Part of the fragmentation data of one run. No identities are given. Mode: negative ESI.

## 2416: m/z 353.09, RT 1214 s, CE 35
mass: 178.93, 190.99, 192.04, 294.81
relative abundance: 6, 100, 7, 5

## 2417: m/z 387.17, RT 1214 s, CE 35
mass: 163.10, 164.05, 207.10, 218.84, 223.01, 224.08, 225.09, 318.04, 318.95, 328.88, 339.91, 341.11, 342.09, 343.17, 344.03, 347.88, 350.17, 367.93, 369.01
relative abundance: 100, 15, 34, 5, 29, 25, 13, 5, 22, 16, 7, 22, 15, 6, 32, 13, 9, 5, 23

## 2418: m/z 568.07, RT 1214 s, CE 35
mass: 207.06, 304.11, 347.81, 369.28, 431.10, 484.89, 498.89, 500.06, 500.95, 520.85, 521.80, 522.81, 548.72, 549.77
relative abundance: 18, 24, 100, 5, 5, 5, 4, 12, 7, 43, 15, 11, 7, 4

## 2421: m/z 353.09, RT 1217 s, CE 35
mass: 191.00, 192.01
relative abundance: 100, 6

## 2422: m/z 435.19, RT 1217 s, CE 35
mass: 275.04, 352.93, 365.97, 366.91, 388.08, 389.03, 389.98, 391.01
relative abundance: 4, 11, 9, 12, 14, 12, 5, 100

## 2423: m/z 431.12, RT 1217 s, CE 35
mass: 178.86, 223.08, 384.98, 385.97
relative abundance: 6, 4, 100, 10

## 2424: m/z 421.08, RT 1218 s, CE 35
mass: 374.97, 376.00
relative abundance: 100, 17

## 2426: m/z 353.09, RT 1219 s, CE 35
mass: 179.06, 190.96, 192.12
relative abundance: 4, 100, 6

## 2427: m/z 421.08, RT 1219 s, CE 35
mass: 375.03, 376.00
relative abundance: 100, 14

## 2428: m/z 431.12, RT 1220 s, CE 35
mass: 179.07, 384.95, 385.92
relative abundance: 4, 100, 11

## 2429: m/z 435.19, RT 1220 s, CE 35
mass: 263.03, 275.02, 350.90, 353.01, 365.79, 366.94, 375.12, 387.96, 389.22, 390.90, 408.59
relative abundance: 5, 11, 5, 20, 9, 11, 6, 14, 7, 100, 5

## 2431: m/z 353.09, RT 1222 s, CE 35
mass: 190.98, 191.97
relative abundance: 100, 7

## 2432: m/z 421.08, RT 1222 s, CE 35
mass: 375.02, 375.97
relative abundance: 100, 11

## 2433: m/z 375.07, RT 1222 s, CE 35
mass: 134.05, 135.04, 157.00, 160.96, 179.01, 180.08, 191.08, 200.91, 201.96, 328.72, 329.75, 330.78, 331.88, 357.17
relative abundance: 4, 30, 5, 17, 100, 10, 18, 97, 5, 8, 7, 24, 6, 8

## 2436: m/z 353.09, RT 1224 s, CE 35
mass: 179.05, 190.99, 191.95
relative abundance: 4, 100, 7

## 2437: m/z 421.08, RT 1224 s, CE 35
mass: 375.01, 375.98
relative abundance: 100, 8

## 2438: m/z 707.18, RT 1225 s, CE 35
mass: 353.00, 353.99
relative abundance: 100, 6

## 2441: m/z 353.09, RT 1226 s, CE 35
mass: 190.98, 192.05
relative abundance: 100, 6

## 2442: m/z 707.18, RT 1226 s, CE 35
mass: 352.93
relative abundance: 100

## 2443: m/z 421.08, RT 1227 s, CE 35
mass: 375.00, 376.07
relative abundance: 100, 11

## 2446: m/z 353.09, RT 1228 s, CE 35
mass: 191.01, 191.99
relative abundance: 100, 8

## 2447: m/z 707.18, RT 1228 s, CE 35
mass: 352.96
relative abundance: 100

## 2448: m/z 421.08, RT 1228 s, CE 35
mass: 375.07, 376.04
relative abundance: 100, 10

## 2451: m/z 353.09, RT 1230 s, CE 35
mass: 191.00, 192.07
relative abundance: 100, 7

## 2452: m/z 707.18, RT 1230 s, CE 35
mass: 352.96
relative abundance: 100

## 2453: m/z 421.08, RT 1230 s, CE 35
mass: 375.03, 375.99
relative abundance: 100, 11

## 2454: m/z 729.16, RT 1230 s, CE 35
mass: 375.04, 375.99, 566.99, 568.11
relative abundance: 100, 16, 22, 5

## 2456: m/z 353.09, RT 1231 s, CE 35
mass: 178.99, 190.99, 192.00
relative abundance: 4, 100, 8

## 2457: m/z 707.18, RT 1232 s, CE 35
mass: 352.99
relative abundance: 100

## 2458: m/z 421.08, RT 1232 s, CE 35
mass: 374.98, 376.01
relative abundance: 100, 7
